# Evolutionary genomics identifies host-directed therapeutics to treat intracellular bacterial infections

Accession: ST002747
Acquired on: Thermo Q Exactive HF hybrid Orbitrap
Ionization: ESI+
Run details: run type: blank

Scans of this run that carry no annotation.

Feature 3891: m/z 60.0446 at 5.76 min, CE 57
main peaks [above 10% of base peak]: 60.0446
other peaks [below 10%]: 51.4042

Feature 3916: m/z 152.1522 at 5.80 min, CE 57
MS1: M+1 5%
main peaks [above 10% of base peak]: 75.0759 76.1028 77.1091 119.1309
other peaks [below 10%]: 62.0683 75.0963 92.0977 93.1037 152.1522

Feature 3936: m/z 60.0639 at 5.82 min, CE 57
main peaks [above 10% of base peak]: 60.0639
other peaks [below 10%]: 51.4416

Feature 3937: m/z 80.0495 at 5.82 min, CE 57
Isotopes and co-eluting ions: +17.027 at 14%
main peaks [above 10% of base peak]: 80.0495
other peaks [below 10%]: 53.0388

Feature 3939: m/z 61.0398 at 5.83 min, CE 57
main peaks [above 10% of base peak]: 61.0398
other peaks [below 10%]: 51.7982

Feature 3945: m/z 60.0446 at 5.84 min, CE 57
main peaks [above 10% of base peak]: 60.0446 60.0557 60.0578 60.0639

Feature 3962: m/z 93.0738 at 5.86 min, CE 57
main peaks [above 10% of base peak]: 70.1741 71.0861 72.3935 79.6847

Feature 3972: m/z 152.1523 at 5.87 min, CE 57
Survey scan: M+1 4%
main peaks [above 10% of base peak]: 75.0762 76.1028 77.1091 93.1042 119.1308
other peaks [below 10%]: 58.0654 59.0732 75.0966 92.0980

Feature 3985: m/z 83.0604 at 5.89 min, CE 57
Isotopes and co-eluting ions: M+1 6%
main peaks [above 10% of base peak]: 83.0604
other peaks [below 10%]: 69.5570

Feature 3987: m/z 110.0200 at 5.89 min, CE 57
main peaks [above 10% of base peak]: 60.2714 87.0044

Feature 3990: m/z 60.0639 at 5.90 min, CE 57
main peaks [above 10% of base peak]: 60.0639
other peaks [below 10%]: 55.1089

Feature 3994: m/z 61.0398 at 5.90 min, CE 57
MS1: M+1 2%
main peaks [above 10% of base peak]: 61.0398
other peaks [below 10%]: 52.0148

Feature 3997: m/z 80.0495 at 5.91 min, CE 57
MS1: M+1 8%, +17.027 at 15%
main peaks [above 10% of base peak]: 80.0495
other peaks [below 10%]: 53.0389

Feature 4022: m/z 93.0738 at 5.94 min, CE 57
main peaks [above 10% of base peak]: 81.3779

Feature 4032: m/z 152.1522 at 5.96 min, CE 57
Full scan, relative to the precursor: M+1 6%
main peaks [above 10% of base peak]: 75.0759 75.0964 76.1029 77.1091 119.1308
other peaks [below 10%]: 58.0653 91.0915 92.0978 93.1039 146.9202 152.1528

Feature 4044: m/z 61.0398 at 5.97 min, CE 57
main peaks [above 10% of base peak]: 61.0398
other peaks [below 10%]: 58.3168

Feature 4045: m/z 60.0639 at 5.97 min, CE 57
main peaks [above 10% of base peak]: 60.0639
other peaks [below 10%]: 55.9571

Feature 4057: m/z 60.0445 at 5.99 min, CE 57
main peaks [above 10% of base peak]: 60.0446
other peaks [below 10%]: 52.2548

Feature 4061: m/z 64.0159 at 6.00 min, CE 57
main peaks [above 10% of base peak]: 63.9951 64.2144

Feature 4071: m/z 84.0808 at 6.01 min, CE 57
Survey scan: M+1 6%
main peaks [above 10% of base peak]: 56.0497 84.0808

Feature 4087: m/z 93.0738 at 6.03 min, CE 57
main peaks [above 10% of base peak]: 51.4695 53.0786 62.3956

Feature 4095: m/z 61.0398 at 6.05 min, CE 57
main peaks [above 10% of base peak]: 61.0398

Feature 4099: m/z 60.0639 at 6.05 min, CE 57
main peaks [above 10% of base peak]: 60.0639
other peaks [below 10%]: 50.4568

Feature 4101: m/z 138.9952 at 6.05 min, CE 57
main peaks [above 10% of base peak]: 51.0271 56.9424 72.9372 120.0779

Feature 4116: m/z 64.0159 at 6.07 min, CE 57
main peaks [above 10% of base peak]: 52.5088 60.1569

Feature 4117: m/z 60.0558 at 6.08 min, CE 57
main peaks [above 10% of base peak]: 60.0558 60.0577
other peaks [below 10%]: 52.4627

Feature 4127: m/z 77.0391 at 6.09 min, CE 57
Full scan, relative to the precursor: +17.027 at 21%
main peaks [above 10% of base peak]: 50.0153 51.0232 53.0388 77.0384
other peaks [below 10%]: 73.3706

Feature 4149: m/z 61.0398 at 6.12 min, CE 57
main peaks [above 10% of base peak]: 61.0398

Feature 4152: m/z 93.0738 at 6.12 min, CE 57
main peaks [above 10% of base peak]: 51.5951 79.9058 80.1110 83.9806

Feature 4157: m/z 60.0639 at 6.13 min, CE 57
main peaks [above 10% of base peak]: 60.0445 60.0558 60.0577 60.0638
other peaks [below 10%]: 59.4345

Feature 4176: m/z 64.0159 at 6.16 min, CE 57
main peaks [above 10% of base peak]: 52.7730 58.7859 60.5799

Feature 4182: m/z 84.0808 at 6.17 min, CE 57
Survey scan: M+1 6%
main peaks [above 10% of base peak]: 84.0443 84.0630 84.0807

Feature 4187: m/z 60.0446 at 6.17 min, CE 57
main peaks [above 10% of base peak]: 60.0446 60.0559 60.0639

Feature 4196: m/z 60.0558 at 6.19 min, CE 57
main peaks [above 10% of base peak]: 60.0446 60.0557 60.0638

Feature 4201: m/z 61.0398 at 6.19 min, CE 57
main peaks [above 10% of base peak]: 61.0398
other peaks [below 10%]: 52.9468 55.5686

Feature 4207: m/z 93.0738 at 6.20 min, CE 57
main peaks [above 10% of base peak]: 53.6814 56.8100

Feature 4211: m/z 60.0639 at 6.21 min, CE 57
main peaks [above 10% of base peak]: 60.0558
other peaks [below 10%]: 60.0810

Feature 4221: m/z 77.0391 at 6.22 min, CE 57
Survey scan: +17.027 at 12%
main peaks [above 10% of base peak]: 50.0153 50.9682 51.0233 53.0386 55.0817 56.2039 59.1143 77.0387

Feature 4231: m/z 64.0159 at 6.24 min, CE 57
main peaks [above 10% of base peak]: 50.0534 50.4660 51.9460 54.4721 55.0166 55.4109 55.4711 55.6758 56.7582 57.2820 57.6159 57.6193 58.3313 58.3656 59.4039 59.6986 61.0578 62.0767

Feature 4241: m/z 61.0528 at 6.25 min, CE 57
main peaks [above 10% of base peak]: 61.0529
other peaks [below 10%]: 53.5299

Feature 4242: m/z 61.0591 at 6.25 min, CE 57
main peaks [above 10% of base peak]: 61.0398 61.0529 61.0591

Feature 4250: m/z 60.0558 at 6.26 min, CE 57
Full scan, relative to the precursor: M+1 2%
main peaks [above 10% of base peak]: 60.0558

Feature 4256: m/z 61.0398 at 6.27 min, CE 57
main peaks [above 10% of base peak]: 61.0398 61.0529 61.0590

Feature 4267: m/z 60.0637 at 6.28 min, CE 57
main peaks [above 10% of base peak]: 60.0558

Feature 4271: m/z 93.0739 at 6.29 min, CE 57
main peaks [above 10% of base peak]: 52.5327

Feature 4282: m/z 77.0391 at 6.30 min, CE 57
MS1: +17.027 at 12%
main peaks [above 10% of base peak]: 50.0155 51.0233 54.0776 59.0687 77.0387

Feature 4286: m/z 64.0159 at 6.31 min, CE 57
main peaks [above 10% of base peak]: 50.2783 50.5986 50.6899 54.1306 54.3345 54.6765 54.8367 55.0272 55.3777 58.0988 58.2046 58.8911 59.1465 59.6425 59.9545

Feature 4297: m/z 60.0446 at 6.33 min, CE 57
main peaks [above 10% of base peak]: 60.0558
other peaks [below 10%]: 60.0810

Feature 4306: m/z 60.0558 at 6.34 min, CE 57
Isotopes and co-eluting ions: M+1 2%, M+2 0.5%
main peaks [above 10% of base peak]: 60.0558 60.0637

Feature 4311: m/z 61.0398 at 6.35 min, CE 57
main peaks [above 10% of base peak]: 61.0398
other peaks [below 10%]: 55.2338

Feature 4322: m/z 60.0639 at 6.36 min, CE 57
main peaks [above 10% of base peak]: 60.0446 60.0556 60.0638

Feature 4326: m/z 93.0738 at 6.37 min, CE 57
main peaks [above 10% of base peak]: 51.2211 58.9159

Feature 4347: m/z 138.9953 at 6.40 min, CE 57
main peaks [above 10% of base peak]: 50.3356 56.9424 81.7617 105.6008 111.3563

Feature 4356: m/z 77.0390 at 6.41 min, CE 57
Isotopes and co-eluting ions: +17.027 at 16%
main peaks [above 10% of base peak]: 50.0154 51.0232 51.7483 53.0389 77.0387
other peaks [below 10%]: 53.1451

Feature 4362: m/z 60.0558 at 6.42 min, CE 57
main peaks [above 10% of base peak]: 60.0555
other peaks [below 10%]: 52.8184

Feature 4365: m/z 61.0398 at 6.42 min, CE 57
main peaks [above 10% of base peak]: 61.0398
other peaks [below 10%]: 60.2027

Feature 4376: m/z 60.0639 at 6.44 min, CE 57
main peaks [above 10% of base peak]: 60.0639
other peaks [below 10%]: 52.1991

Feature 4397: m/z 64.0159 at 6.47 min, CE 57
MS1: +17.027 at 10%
main peaks [above 10% of base peak]: 54.1740 59.6735

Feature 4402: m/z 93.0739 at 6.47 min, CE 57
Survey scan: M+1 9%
main peaks [above 10% of base peak]: 53.6596 60.3185 76.0513 78.8660 90.1422

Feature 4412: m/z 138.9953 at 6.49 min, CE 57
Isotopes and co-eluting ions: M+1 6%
main peaks [above 10% of base peak]: 63.6307 66.7179 74.1845 79.1898 81.9143 95.4008 136.1917

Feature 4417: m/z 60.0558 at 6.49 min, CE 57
main peaks [above 10% of base peak]: 60.0446 60.0554 60.0639 60.0809

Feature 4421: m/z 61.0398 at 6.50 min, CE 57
main peaks [above 10% of base peak]: 61.0398

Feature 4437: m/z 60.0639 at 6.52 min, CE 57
main peaks [above 10% of base peak]: 60.0446 60.0560 60.0639 60.0810

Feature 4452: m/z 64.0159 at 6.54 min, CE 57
main peaks [above 10% of base peak]: 54.2765 57.3108 61.5305

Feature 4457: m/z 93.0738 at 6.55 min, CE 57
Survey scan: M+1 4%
main peaks [above 10% of base peak]: 82.4463

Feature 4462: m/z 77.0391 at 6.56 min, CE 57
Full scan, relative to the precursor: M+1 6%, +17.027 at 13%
main peaks [above 10% of base peak]: 50.0154 51.0232 53.0389 55.5977 58.1504 68.0982 77.0386

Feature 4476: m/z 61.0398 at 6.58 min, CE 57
main peaks [above 10% of base peak]: 61.0398

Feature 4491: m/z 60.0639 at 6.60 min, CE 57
main peaks [above 10% of base peak]: 60.0445 60.0554 60.0639

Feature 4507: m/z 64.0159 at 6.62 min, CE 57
main peaks [above 10% of base peak]: 50.6020 50.7802

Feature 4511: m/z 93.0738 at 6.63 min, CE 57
main peaks [above 10% of base peak]: 50.5306 50.8278 58.5196

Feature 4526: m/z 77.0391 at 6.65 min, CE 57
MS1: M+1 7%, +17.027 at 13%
main peaks [above 10% of base peak]: 50.0154 51.0232 52.6912 53.0391 58.8970 63.5351 66.5606 77.0388

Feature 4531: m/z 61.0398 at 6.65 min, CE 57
main peaks [above 10% of base peak]: 61.0399
other peaks [below 10%]: 60.7643

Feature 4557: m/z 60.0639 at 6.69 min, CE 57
main peaks [above 10% of base peak]: 60.0639
other peaks [below 10%]: 55.2947

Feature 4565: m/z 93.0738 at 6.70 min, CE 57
main peaks [above 10% of base peak]: 51.9543 59.9879 62.0248 63.9895 68.9372 70.9417 70.9536 71.8755 71.9573 75.1085 79.9957 81.1079 81.9917 83.9558 85.0212
